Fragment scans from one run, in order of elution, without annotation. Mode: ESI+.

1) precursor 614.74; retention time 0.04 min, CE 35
Peak m/z,intensity
394.1854,1949
434.3506,9999

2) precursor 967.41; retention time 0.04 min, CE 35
Peak m/z,intensity
266.7797,3823
751.7121,9999
779.5883,6493

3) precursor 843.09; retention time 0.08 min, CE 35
Peak m/z,intensity
325.3612,3051
563.0916,9999

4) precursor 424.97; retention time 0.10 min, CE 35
Peak m/z,intensity
347.9577,9999

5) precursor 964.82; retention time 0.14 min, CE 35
Peak m/z,intensity
548.4868,9999

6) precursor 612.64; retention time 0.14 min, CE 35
Peak m/z,intensity
394.2356,9999

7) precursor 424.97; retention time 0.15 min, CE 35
Peak m/z,intensity
161.3146,5849
328.1388,9999

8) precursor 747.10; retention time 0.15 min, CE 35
Peak m/z,intensity
224.9860,1406
302.6598,2080
731.9876,9999

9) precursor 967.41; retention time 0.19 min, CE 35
Peak m/z,intensity
597.8831,5307
935.9712,9999

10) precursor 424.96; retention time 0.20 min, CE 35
Peak m/z,intensity
148.2238,9999

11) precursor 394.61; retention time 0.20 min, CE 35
Peak m/z,intensity
227.8873,9999

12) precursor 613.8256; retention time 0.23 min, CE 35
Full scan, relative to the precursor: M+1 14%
Peak m/z,intensity
583.3768,9999

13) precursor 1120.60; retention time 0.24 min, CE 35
Peak m/z,intensity
533.7407,9999
687.2542,2712
858.4023,2707
1065.5305,2763

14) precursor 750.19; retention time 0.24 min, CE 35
Peak m/z,intensity
541.2271,9999
585.2848,8407

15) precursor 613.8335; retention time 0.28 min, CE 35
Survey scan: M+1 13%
Peak m/z,intensity
577.3378,9999

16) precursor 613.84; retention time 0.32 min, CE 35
Peak m/z,intensity
592.8712,9999

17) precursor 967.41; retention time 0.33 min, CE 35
Peak m/z,intensity
393.9871,5488
592.4426,9999
732.4715,3635

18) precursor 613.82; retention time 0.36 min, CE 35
Peak m/z,intensity
483.3043,9999

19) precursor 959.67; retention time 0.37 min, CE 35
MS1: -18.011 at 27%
Peak m/z,intensity
307.3807,9999

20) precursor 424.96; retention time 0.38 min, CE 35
Peak m/z,intensity
331.5826,2739
347.5567,9999

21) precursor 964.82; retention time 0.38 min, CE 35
Peak m/z,intensity
287.0268,9999
356.2737,8398
389.0218,6664
683.8192,8432
875.4747,5678

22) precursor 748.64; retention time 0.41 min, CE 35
Peak m/z,intensity
375.1910,9999
514.9001,7436
728.5225,4677

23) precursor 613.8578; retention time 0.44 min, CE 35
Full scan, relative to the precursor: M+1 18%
Peak m/z,intensity
178.3359,4228
190.4390,6991
308.1527,4877
397.7916,9179
469.6773,9999

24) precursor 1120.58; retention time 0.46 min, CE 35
Peak m/z,intensity
596.3430,4431
844.7662,9999
1042.3916,7890

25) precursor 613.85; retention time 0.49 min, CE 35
Peak m/z,intensity
367.1352,9999
563.4743,4382

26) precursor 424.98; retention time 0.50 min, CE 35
Peak m/z,intensity
243.6093,5390
265.9247,2219
404.1093,9999

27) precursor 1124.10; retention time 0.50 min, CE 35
Peak m/z,intensity
594.4281,3193
862.2345,9999

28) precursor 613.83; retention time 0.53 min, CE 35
Peak m/z,intensity
356.5137,9999

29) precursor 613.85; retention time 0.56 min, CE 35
Peak m/z,intensity
296.7766,9999

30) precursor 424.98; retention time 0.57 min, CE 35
Peak m/z,intensity
139.8568,9999

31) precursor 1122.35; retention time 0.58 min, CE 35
Peak m/z,intensity
304.0525,4306
342.1382,4377
1105.3737,9999

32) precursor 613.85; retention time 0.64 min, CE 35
Peak m/z,intensity
235.3990,9999

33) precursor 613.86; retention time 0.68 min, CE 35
Peak m/z,intensity
258.6553,9999

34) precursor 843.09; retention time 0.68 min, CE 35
Peak m/z,intensity
724.4085,9999

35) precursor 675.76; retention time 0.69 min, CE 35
Peak m/z,intensity
336.2962,2145
536.3474,9999
545.0570,2355
612.7279,4587

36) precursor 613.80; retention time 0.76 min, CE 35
Peak m/z,intensity
239.8372,9999

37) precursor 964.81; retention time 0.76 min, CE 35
Peak m/z,intensity
935.6429,9999

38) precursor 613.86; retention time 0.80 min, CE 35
Peak m/z,intensity
304.9852,9999

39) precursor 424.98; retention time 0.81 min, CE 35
Peak m/z,intensity
249.7695,9999

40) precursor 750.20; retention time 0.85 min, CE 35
Peak m/z,intensity
345.0102,9999

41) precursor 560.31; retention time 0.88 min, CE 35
Peak m/z,intensity
147.8840,4670
207.2556,4397
555.1464,9999

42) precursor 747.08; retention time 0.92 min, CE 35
Peak m/z,intensity
248.2664,9535
615.6890,9999

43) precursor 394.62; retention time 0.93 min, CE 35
Peak m/z,intensity
162.6464,9999

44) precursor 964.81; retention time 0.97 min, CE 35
Peak m/z,intensity
945.4155,9999

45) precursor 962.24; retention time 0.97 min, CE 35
Peak m/z,intensity
255.1727,7695
327.8981,9999

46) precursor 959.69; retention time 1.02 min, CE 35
Peak m/z,intensity
914.1828,9999

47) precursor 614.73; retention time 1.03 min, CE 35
Peak m/z,intensity
223.3083,9999
330.0139,6166
537.9787,4055

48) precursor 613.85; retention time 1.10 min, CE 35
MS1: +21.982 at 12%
Peak m/z,intensity
317.1870,9999
591.1563,3100

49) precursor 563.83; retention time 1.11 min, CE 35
Peak m/z,intensity
373.9236,5014
534.9728,9999

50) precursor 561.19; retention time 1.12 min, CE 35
Peak m/z,intensity
393.7204,9999

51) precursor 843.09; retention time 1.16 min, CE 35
Peak m/z,intensity
425.2318,7558
745.1477,9999

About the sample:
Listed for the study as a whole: food metagenome, blank sample
MS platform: LTQ-FT (Thermo Fisher Scientific)
This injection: organism: food metagenome; food: Natto
Project: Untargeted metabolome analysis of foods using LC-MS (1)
